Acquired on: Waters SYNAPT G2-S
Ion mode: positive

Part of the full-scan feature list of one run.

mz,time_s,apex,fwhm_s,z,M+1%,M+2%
204.134,105,1.9e3,38,-,-,-
344.133,105,1.3e3,21,-,-,-
216.053,105,1.1e3,24,-,-,-
686.051,105,1.0e3,24,-,-,-
242.064,105,9.2e2,17,-,-,-
614.439,105,8.6e2,17,-,-,-
286.048,105,8.4e2,21,-,-,-
596.073,105,8.4e2,41,-,-,-
262.089,110,4.8e3,29,-,-,-
215.139,110,4.3e3,26,-,-,-
691.056,110,3.9e3,34,-,-,-
522.067,110,2.8e3,24,-,-,-
617.125,110,2.5e3,21,-,-,-
382.089,110,2.4e3,41,-,-,-
508.094,110,2.4e3,29,-,-,-
278.064,110,2.3e3,24,-,-,-
131.045,110,2.1e3,21,-,-,-
664.072,110,2.1e3,34,1,64,-
677.067,110,1.9e3,29,1,64,-
676.073,110,1.6e3,29,-,-,-
520.114,110,1.2e3,21,-,-,-
218.065,110,1.1e3,17,-,-,-
556.216,110,1.1e3,17,-,-,-
619.163,110,1.1e3,24,-,-,-
662.076,110,9.7e2,29,-,-,-
309.165,110,8.9e2,17,-,-,-
383.085,110,8.9e2,34,-,-,-
636.252,110,7.4e2,24,-,-,-
227.139,114,9.8e3,17,-,-,-
288.064,114,4.8e3,29,1,22,-
696.066,114,3.0e3,34,1,48,-
500.244,114,2.5e3,21,-,-,-
164.057,114,2.2e3,16,-,-,-
243.560,114,2.1e3,21,-,-,-
298.051,114,2.1e3,46,-,-,-
704.022,114,2.0e3,38,-,-,-
353.014,114,1.9e3,29,-,-,-
611.140,114,1.7e3,26,-,-,-
426.244,114,1.4e3,24,-,-,-
317.050,114,1.4e3,38,-,-,-
614.468,114,1.4e3,21,-,-,-
673.587,114,1.4e3,24,-,-,-
322.053,114,1.3e3,29,-,-,-
315.129,114,1.1e3,21,-,-,-
239.050,114,1.1e3,21,-,-,-
688.552,114,7.9e2,29,-,-,-
252.048,114,6.6e2,21,-,-,-
466.104,119,9.9e3,29,-,-,-
276.566,119,9.1e3,29,2,21,-
299.568,119,8.5e3,29,2,29,-
238.051,119,7.6e3,29,2,22,-
211.020,119,7.5e3,29,-,-,-
209.004,119,7.3e3,29,-,-,-
261.053,119,6.7e3,29,-,-,-
199.071,119,5.6e3,29,-,-,-
245.059,119,4.9e3,29,-,-,-
265.030,119,4.8e3,29,-,-,-
467.089,119,4.3e3,29,1,42,-
267.555,119,4.1e3,29,-,-,-
671.071,119,4.0e3,29,1,37,-
233.059,119,4.0e3,29,-,-,-
550.125,119,3.8e3,50,-,-,-
639.132,119,3.6e3,41,-,-,-
298.077,119,3.5e3,29,-,-,-
237.134,119,3.5e3,29,-,-,-
142.050,119,3.2e3,29,-,-,-
197.128,119,3.1e3,41,-,-,-
213.123,119,3.0e3,34,-,-,-
690.050,119,2.9e3,26,-,-,-
344.088,119,2.9e3,21,-,-,-
185.038,119,2.9e3,29,-,-,-
327.053,119,2.9e3,26,-,-,-
140.017,119,2.8e3,29,-,-,-
319.068,119,2.6e3,16,-,-,-
162.022,119,2.6e3,38,-,-,-
145.061,119,2.4e3,29,-,-,-
658.585,119,2.4e3,24,-,-,-
605.051,119,2.4e3,33,-,-,-
322.106,119,2.3e3,21,-,-,-
142.032,119,2.1e3,29,-,-,-
475.092,119,2.1e3,33,-,-,-
378.009,119,2.0e3,26,-,-,-
215.540,119,2.0e3,29,-,-,-
211.071,119,1.9e3,34,-,-,-
219.559,119,1.9e3,21,-,-,-
256.092,119,1.8e3,29,-,-,-
274.103,119,1.7e3,21,-,-,-
360.061,119,1.7e3,16,-,-,-
260.561,119,1.7e3,38,-,-,-
336.040,119,1.7e3,29,-,-,-
338.044,119,1.7e3,24,-,-,-
705.023,119,1.7e3,29,1,44,72
345.029,119,1.6e3,38,-,-,-
176.037,119,1.6e3,21,-,-,-
102.055,119,1.6e3,29,-,-,-
586.152,119,1.6e3,21,-,-,-
297.545,119,1.6e3,29,-,-,-
337.062,119,1.5e3,24,-,-,-
330.072,119,1.5e3,33,-,-,-
278.571,119,1.4e3,29,-,-,-
